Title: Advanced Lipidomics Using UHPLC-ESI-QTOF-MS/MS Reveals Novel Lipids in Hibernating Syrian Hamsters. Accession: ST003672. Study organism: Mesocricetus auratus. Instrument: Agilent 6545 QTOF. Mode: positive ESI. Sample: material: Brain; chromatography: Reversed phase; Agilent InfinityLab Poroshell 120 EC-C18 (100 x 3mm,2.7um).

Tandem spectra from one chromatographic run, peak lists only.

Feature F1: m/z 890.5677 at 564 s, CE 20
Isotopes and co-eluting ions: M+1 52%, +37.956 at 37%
64.9786 7.5
104.1082 2.6
222.8781 4.8
500.3054 2.6
761.5855 2.4
765.4853 3.8
782.5690 25.9
783.5655 2.6
824.5564 100.0
825.5706 14.6
826.5554 2.6
827.0350 2.3
870.5511 6.9
890.5703 4.6

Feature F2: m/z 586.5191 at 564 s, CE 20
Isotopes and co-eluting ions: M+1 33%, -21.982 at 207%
59.0594 3.1
283.2618 0.8
411.3523 1.2
568.5092 1.3
586.5188 100.0

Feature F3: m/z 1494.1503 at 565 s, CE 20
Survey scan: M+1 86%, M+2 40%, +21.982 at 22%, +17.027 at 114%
104.1066 6.2
184.0728 15.5
454.2285 4.1
723.4897 4.5
734.5543 2.5
748.5541 3.4
760.5773 6.2
774.5981 3.3
782.5662 9.2
1443.3152 1.5
1458.7024 2.7
1459.2169 3.6
1462.3123 3.9
1483.7961 1.1
1489.4482 2.2
1491.0378 0.8
1494.1467 100.0

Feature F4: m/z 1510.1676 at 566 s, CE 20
751.9437 2.9
782.5666 100.0
783.5632 12.4
798.5412 3.6
1353.1445 4.5
1488.5627 2.7
1496.3180 3.3
1510.1560 34.5

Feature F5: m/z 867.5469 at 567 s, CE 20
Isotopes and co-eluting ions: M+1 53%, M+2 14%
57.0726 7.9
86.0968 4.7
100.1133 2.8
261.8086 3.3
421.1961 2.7
438.2083 4.4
441.2362 2.9
600.5028 7.2
723.4964 3.1
782.5673 100.0
783.4882 2.9
783.5677 15.2
784.5838 4.2
867.5487 66.9

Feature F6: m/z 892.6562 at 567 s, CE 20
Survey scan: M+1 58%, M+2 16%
60.0814 2.5
87.0991 3.1
184.0725 38.8
568.5662 5.2
756.5424 3.6
826.5572 8.9
827.5650 4.0
834.6019 100.0
835.6069 20.6
892.6671 2.4

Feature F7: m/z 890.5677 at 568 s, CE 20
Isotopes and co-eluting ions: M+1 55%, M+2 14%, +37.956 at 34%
724.4917 2.1
746.4849 2.7
782.5709 11.4
783.5660 4.8
824.5556 100.0
825.5643 32.3
826.5768 4.0
870.5597 20.5

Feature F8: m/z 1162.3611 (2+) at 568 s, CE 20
146.9835 3.5
723.4980 8.7
782.5693 100.0
783.5737 30.5
784.5687 3.4
1153.7128 2.9
1162.3566 7.0
1247.8431 2.7
1299.8240 2.0
1301.2534 2.1
1351.3066 3.0
1542.1464 34.3
1543.1478 20.8
1543.3945 2.1
1544.1462 2.7

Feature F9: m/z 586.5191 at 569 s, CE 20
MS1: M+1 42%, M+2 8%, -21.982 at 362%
95.0498 2.8
133.0847 4.5
214.9817 0.7
309.1478 0.5
415.2595 2.6
586.5191 100.0

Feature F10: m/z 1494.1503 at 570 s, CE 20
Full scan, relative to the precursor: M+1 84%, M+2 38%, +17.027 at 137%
86.0962 10.8
782.5631 28.9
783.5758 8.4
1047.0697 9.0
1432.2723 4.0
1459.6870 7.2
1459.8862 5.1
1494.1476 100.0

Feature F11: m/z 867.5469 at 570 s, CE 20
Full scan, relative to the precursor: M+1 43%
265.2451 4.7
383.2058 6.2
541.3028 3.9
577.5173 6.2
712.2439 4.4
723.4909 5.0
782.5692 91.2
783.5709 19.7
784.5784 5.4
785.5874 9.8
787.7560 3.9
788.4584 5.0
867.5476 100.0

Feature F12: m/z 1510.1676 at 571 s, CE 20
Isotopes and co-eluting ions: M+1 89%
118.1986 5.4
607.2426 5.2
782.5673 100.0
783.0407 2.6
783.5674 19.1
1485.5924 2.9
1510.1639 52.3

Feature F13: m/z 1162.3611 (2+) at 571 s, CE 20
86.0961 4.9
146.9751 2.0
371.9463 3.6
597.5437 2.4
723.5002 3.8
760.5947 2.7
782.5685 100.0
783.5753 37.5
784.5708 5.6
1097.4924 3.5
1321.3193 2.0
1352.3036 2.6
1542.1476 24.4
1543.1565 19.3
1544.1459 2.4
1545.6215 2.4

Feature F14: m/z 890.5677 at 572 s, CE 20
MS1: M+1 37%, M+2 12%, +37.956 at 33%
146.9828 5.2
227.1744 8.9
326.9738 2.6
723.4938 10.4
761.5823 2.8
767.4355 2.3
782.5650 15.9
783.1832 2.8
783.5724 6.2
784.5652 5.1
824.5571 100.0
825.5592 37.0
829.4024 2.1
850.5703 3.4
870.5574 16.3
871.4890 4.1

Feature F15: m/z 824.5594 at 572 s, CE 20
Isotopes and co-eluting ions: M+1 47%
129.1111 5.5
144.1319 8.5
160.1310 7.6
437.2027 4.9
438.2069 7.0
461.2564 9.8
525.8774 5.8
527.9605 4.9
542.3118 4.5
552.3227 17.1
643.2208 8.2
723.4878 1.5
730.5361 6.3
736.8446 7.9
745.4771 12.0
765.4815 17.6
766.4722 12.4
782.5676 14.8
783.0081 7.8
783.5634 21.7
784.5729 9.4
807.5836 9.9
824.5503 100.0

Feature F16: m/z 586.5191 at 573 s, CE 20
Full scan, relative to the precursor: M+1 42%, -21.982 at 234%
59.0591 2.5
177.1112 2.7
474.3308 2.1
586.5143 100.0

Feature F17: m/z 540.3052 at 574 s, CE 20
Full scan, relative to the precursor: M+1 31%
59.0592 5.6
133.0879 10.4
310.2852 3.3
327.2036 16.9
437.2051 100.0
438.2083 7.4
481.2314 5.2

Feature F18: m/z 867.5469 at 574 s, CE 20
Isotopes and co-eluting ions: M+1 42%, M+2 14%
86.0963 6.5
97.1034 5.1
142.1232 6.4
146.9832 11.3
153.1664 2.6
599.4984 3.8
723.4903 6.6
724.4917 3.7
782.5688 99.1
783.5681 6.6
783.5958 4.7
784.5675 7.6
785.5718 3.8
787.0718 3.0
822.2735 2.3
867.5477 100.0

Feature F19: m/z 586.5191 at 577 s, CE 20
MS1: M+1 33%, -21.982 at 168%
57.0697 4.2
59.0611 5.4
133.0850 1.6
170.8301 1.6
177.1112 2.5
406.9418 1.6
586.5149 100.0

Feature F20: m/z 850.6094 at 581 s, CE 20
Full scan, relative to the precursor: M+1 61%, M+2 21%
59.0607 100.0
98.0990 5.0
170.1543 20.4
171.1575 3.8
184.1232 6.6
482.3335 2.3
509.2850 5.0
651.4553 2.7
651.5320 82.1
652.5377 12.8
679.4764 3.2
732.5863 4.0
782.5621 6.1
792.5533 69.0
793.5590 20.1
836.5157 2.9
850.6005 8.2

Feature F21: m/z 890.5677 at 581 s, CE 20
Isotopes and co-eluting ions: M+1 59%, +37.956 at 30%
526.3226 3.1
544.3401 2.1
645.2506 12.3
659.5898 8.4
705.5856 2.2
723.4977 5.7
765.4729 10.3
782.5613 6.2
808.5800 25.1
809.5856 10.5
824.5541 100.0
824.9940 7.1
825.5543 25.1
870.5668 10.4
871.5564 4.2
872.6292 5.0

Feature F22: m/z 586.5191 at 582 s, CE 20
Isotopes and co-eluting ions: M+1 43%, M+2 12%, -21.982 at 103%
59.0604 6.3
178.1028 2.2
208.0965 1.8
311.2898 7.2
325.0666 1.4
355.2495 8.0
373.2333 1.4
460.9862 2.8
586.5168 100.0

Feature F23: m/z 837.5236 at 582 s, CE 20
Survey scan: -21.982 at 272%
59.0612 9.6
143.1252 1.9
185.9912 4.0
552.2417 2.9
553.2388 4.0
570.9822 3.3
631.5672 5.8
652.5334 3.0
653.5424 2.7
714.5418 1.7
756.5361 1.8
784.7123 2.1
837.5210 100.0

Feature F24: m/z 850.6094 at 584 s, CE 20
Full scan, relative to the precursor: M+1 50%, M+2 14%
59.0612 71.0
464.3147 3.4
617.7368 3.9
651.5330 100.0
652.5321 14.6
792.5527 67.1
792.6184 2.3
793.5572 19.8
794.3755 3.9

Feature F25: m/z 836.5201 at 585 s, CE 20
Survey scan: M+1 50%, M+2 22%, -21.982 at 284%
84.0791 1.5
149.0216 2.2
156.1341 2.6
174.1450 2.1
179.1389 0.8
184.0714 3.7
185.0773 1.7
471.3449 0.7
486.8818 1.3
523.4738 1.0
527.2163 1.7
552.2578 0.7
651.5283 1.4
749.5056 1.3
776.5637 1.1
818.5869 0.9
819.0740 1.9
834.1050 0.6
836.5173 100.0

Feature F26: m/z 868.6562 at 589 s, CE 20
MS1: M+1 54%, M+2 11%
59.0617 4.6
85.1022 2.1
86.0961 7.1
184.0720 24.2
212.1021 3.0
516.0857 4.4
783.5640 4.4
804.4765 3.7
810.6003 100.0
811.6019 30.0

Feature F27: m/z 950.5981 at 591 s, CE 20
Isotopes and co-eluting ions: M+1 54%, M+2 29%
59.0597 3.7
104.9916 16.9
128.9536 15.6
656.7892 10.4
676.8514 3.7
731.0193 8.9
768.3580 3.0
773.5145 5.2
817.2639 11.5
846.4726 45.0
847.1359 5.8
847.4774 21.7
854.1892 3.9
866.5294 10.5
872.1565 11.6
882.7622 6.1
950.5963 100.0

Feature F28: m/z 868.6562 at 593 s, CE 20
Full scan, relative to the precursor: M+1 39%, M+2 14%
59.0590 4.6
60.0812 4.9
184.0717 21.3
595.3846 2.8
763.5032 2.7
783.5640 2.3
810.5997 100.0
811.6015 23.7

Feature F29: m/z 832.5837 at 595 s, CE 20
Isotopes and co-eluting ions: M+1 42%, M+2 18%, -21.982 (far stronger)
86.0935 4.8
170.1177 12.8
549.9641 10.6
625.0494 8.3
647.5589 12.8
650.5126 5.9
668.8535 11.0
716.9212 9.9
745.8376 5.2
746.2735 7.0
747.1284 2.9
773.5060 7.0
774.6177 8.5
832.5830 100.0

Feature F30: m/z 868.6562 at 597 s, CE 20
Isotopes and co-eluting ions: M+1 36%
184.0749 76.7
483.1614 9.8
569.1815 9.7
609.4532 10.7
770.5699 7.8
810.5419 7.3
810.6019 100.0
811.2741 4.5
811.6008 18.0
811.7395 6.3
829.6944 2.7
833.2521 6.6
833.5739 3.6

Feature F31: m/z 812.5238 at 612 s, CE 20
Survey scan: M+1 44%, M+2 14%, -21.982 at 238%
59.0592 13.2
184.0714 14.4
185.0773 1.8
208.0012 2.2
264.2718 1.3
265.2726 2.4
421.0380 3.2
508.2738 1.2
605.5544 1.3
613.6047 2.7
618.0818 4.0
631.6229 3.7
632.6213 12.1
633.6305 2.7
635.3029 1.6
635.9514 3.8
649.5760 1.2
657.0661 0.7
707.0560 3.5
755.5994 1.2
793.6769 3.3
794.6772 15.7
812.5187 100.0

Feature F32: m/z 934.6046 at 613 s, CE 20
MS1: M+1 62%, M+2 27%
59.0617 1.5
89.0594 2.3
142.9361 4.1
548.2708 4.2
586.8112 1.6
934.6021 100.0

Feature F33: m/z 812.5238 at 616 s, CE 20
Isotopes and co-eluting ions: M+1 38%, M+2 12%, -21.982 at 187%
120.9694 1.6
120.9848 8.9
128.9507 4.6
184.0717 7.4
207.9968 36.2
283.2603 2.0
349.2082 3.3
356.2984 5.8
612.6058 5.6
614.6125 6.9
617.6325 4.6
630.6153 2.1
631.6110 6.2
632.6324 11.7
633.6378 1.0
681.0461 5.3
752.6005 1.4
793.6671 3.2
794.6783 36.7
812.5211 100.0

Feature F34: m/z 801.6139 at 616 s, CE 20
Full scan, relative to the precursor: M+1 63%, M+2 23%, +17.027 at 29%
59.0604 100.0
60.0614 2.0
220.9507 5.0
402.3693 3.9
519.2413 6.8
603.5356 3.4
631.5671 5.8
669.2024 7.7
721.4519 6.5
744.5464 5.5
796.5909 3.5
797.5891 4.6

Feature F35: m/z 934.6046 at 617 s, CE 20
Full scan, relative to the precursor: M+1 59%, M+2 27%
345.1604 2.5
630.3011 0.9
665.9985 3.2
678.1262 2.3
814.6732 3.0
858.0786 1.9
934.6036 100.0

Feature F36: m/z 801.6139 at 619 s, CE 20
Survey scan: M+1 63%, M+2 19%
59.0616 100.0
379.2882 6.1
457.2486 2.5
793.0400 9.8

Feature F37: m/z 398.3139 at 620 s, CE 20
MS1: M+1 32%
59.0607 100.0
76.9962 11.3
128.9532 8.1
149.0213 2.7
195.1213 5.5
209.1624 7.9
267.0532 5.3
322.2459 9.6
340.2574 33.8

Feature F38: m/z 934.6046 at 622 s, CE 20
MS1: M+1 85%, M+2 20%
228.1377 4.1
546.2587 1.6
700.9191 4.0
792.4826 5.8
800.8027 3.1
802.8600 3.5
854.4982 2.8
934.6053 100.0

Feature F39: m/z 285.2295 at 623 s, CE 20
59.0612 100.0
103.0736 5.0
105.0238 8.3

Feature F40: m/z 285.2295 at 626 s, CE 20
59.0610 100.0
76.9992 18.2
179.1782 17.2
196.1675 6.2

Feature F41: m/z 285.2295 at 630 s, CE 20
46.9871 12.3
59.0598 100.0
64.9786 9.7
264.9452 10.5

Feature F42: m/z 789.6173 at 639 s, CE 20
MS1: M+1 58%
59.0608 100.0
539.4100 4.2
605.5527 56.9
712.4510 2.8
739.6033 2.7
773.5633 9.4

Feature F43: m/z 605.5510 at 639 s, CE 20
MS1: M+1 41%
59.0598 26.7
85.1022 9.5
89.0626 13.0
109.0987 18.1
228.9806 23.4
247.2403 6.7
265.2556 26.8
314.9310 11.1
314.9803 13.1
605.5468 100.0

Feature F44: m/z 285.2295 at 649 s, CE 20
59.0604 100.0
62.9843 2.0
100.1084 6.2
106.9669 7.1

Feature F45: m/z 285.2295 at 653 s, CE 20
42.0346 26.4
59.0608 100.0
76.9973 26.7
120.0800 42.2
203.0672 26.6

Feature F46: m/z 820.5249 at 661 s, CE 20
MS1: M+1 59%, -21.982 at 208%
148.9534 4.0
390.9186 8.0
472.8629 1.8
508.3824 4.2
601.0630 2.9
621.9854 2.6
723.4271 13.4
744.3373 4.8
745.3999 4.5
820.5196 100.0

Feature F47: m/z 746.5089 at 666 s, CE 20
184.0732 100.0
746.5076 2.7

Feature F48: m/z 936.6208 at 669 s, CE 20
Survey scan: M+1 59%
59.0590 7.8
128.9499 11.3
423.2736 3.2
608.4921 6.2
629.3606 2.7
717.8927 5.0
726.6339 2.7
788.1730 3.5
794.2267 3.1
861.9120 17.1
891.7997 5.7
936.6191 100.0

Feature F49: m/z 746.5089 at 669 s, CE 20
184.0731 100.0
746.5062 5.7

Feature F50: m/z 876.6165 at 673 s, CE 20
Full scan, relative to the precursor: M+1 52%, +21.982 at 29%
231.9933 8.9
373.2675 4.2
656.9319 2.3
794.6093 100.0
795.6113 13.7
810.5700 2.1
816.5915 18.6
817.0355 2.2
817.5920 3.8
876.6076 5.5

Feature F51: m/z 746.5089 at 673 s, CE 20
184.0728 100.0
746.5040 4.8
